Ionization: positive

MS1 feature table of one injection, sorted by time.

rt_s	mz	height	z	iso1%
245	1715.311	2.2e1	1	95
247	1067.085	8.0e1	-	-
247	1066.071	7.4e1	-	-
247	502.999	3.8e1	-	-
248	413.069	1.9e1	-	-
249	603.071	4.4e1	-	-
249	618.036	7.7e1	-	-
249	592.073	7.2e1	-	-
249	567.943	7.1e1	-	-
250	618.026	7.0e1	-	-
250	619.035	6.4e1	-	-
250	1184.136	6.1e1	1	64
250	591.575	3.4e1	-	-
250	1167.182	3.0e1	-	-
250	660.034	2.6e1	-	-
250	549.115	3.8e1	-	-
250	330.537	3.1e1	-	-
250	303.131	2.1e1	-	-
251	665.032	3.9e1	-	-
251	639.157	3.6e1	-	-
251	635.076	2.2e1	-	-
251	700.340	4.7e1	-	-
251	335.115	2.5e1	-	-
252	700.322	5.5e1	-	-
252	335.121	5.0e1	-	-
252	971.122	3.4e1	-	-
252	177.111	2.5e1	-	-
252	701.314	2.4e1	-	-
252	484.195	3.3e1	-	-
252	375.114	2.8e1	-	-
252	186.957	2.6e1	-	-
252	158.007	2.5e1	-	-
252	1212.128	2.2e1	-	-
252	111.024	2.0e1	-	-
253	128.955	3.9e1	-	-
253	655.147	3.5e1	-	-
254	557.027	1.7e1	-	-
255	485.080	4.9e1	-	-
255	186.951	1.7e1	-	-
257	595.697	6.2e1	-	-
257	1837.253	7.6e1	-	-
257	1212.191	5.4e1	1	111
258	1836.205	5.1e1	-	-
258	325.029	2.4e1	-	-
258	738.018	2.0e1	-	-
258	619.084	4.8e1	-	-
259	287.049	7.2e1	-	-
259	420.069	3.1e1	-	-
259	634.078	1.5e1	-	-
261	186.959	2.9e1	-	-
261	112.022	1.4e1	-	-
262	111.023	2.1e1	-	-
263	365.126	4.1e1	-	-
263	493.098	2.9e1	-	-
263	379.043	2.8e1	-	-
263	429.023	2.0e1	-	-
263	295.126	1.4e1	-	-
264	1050.098	3.5e1	-	-
265	680.053	4.3e1	-	-
265	1412.236	2.5e1	-	-
265	682.054	2.4e1	-	-
265	464.095	5.8e1	-	-
265	649.096	5.3e1	-	-
265	683.040	1.8e1	-	-
266	102.022	1.5e1	-	-
267	609.145	7.1e1	-	-
267	804.035	3.3e1	3	148
267	158.004	3.3e1	-	-
267	433.114	1.6e1	-	-
269	736.690	7.7e1	1	47
269	737.360	6.6e1	-	-
269	130.970	4.7e1	-	-
270	141.962	3.4e1	-	-
270	597.137	2.6e1	-	-
271	801.164	7.7e1	-	-
271	515.214	2.8e1	-	-
271	127.043	1.9e1	-	-
272	111.990	1.3e1	-	-
272	279.164	7.4e1	-	-
272	578.120	2.4e1	-	-
273	455.071	5.1e1	1	28
274	604.241	6.9e1	-	-
274	235.181	1.9e1	-	-
275	463.107	2.1e1	-	-
276	158.007	2.9e1	-	-
276	787.144	4.9e1	-	-
276	302.198	4.8e1	-	-
277	163.134	7.3e1	-	-
277	111.022	3.3e1	-	-
277	363.128	7.5e1	-	-
277	378.082	4.8e1	-	-
278	356.213	5.4e1	-	-
278	111.024	3.8e1	-	-
278	128.954	3.6e1	-	-
278	481.196	2.5e1	-	-
278	233.076	7.2e1	-	-
278	374.130	2.2e1	-	-
278	112.019	1.6e1	-	-
278	110.020	1.4e1	-	-
279	358.127	4.7e1	-	-
